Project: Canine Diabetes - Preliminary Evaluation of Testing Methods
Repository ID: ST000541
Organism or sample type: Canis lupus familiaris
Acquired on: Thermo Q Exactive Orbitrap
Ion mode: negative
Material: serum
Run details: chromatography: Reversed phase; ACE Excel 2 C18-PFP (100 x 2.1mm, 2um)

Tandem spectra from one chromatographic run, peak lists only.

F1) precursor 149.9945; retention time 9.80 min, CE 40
[66.814, 855]; [71.159, 903]; [75.599, 925]; [85.510, 935]; [89.190, 875]; [106.005, 932]; [134.619, 1000]

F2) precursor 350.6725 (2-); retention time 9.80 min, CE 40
[51.345, 548]; [55.400, 628]; [67.244, 567]; [72.186, 630]; [75.009, 703]; [83.182, 643]; [85.029, 619]; [85.410, 636]; [114.180, 600]; [132.946, 622]; [165.020, 962]; [213.860, 586]; [298.117, 674]; [302.779, 664]; [350.675, 1000]

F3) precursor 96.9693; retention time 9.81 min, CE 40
[78.959, 1000]; [96.969, 161]

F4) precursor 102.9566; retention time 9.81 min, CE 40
[56.420, 99]; [59.013, 1000]; [61.988, 193]; [74.961, 493]; [75.512, 103]; [88.745, 101]

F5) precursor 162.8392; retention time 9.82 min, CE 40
[70.992, 60]; [94.980, 52]; [118.993, 583]; [121.052, 240]; [162.839, 1000]

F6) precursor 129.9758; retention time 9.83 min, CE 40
[61.988, 1000]; [65.014, 34]; [89.015, 24]

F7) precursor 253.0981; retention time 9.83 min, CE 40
[54.536, 26]; [56.174, 26]; [64.006, 29]; [124.187, 23]; [173.344, 28]; [225.103, 91]; [253.098, 1000]

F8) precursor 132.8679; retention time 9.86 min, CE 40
[64.951, 18]; [78.959, 23]; [96.970, 111]; [106.041, 30]; [132.868, 1000]

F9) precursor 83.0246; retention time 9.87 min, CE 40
[68.001, 9]; [83.025, 1000]

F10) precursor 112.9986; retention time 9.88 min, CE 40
[68.995, 1000]; [84.990, 16]; [112.999, 12]

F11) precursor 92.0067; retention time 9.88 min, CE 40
[50.003, 13]; [64.006, 23]; [65.014, 1000]

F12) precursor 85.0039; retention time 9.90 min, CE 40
[54.019, 12]; [57.993, 51]; [58.083, 11]; [60.993, 11]; [75.900, 15]; [85.004, 1000]
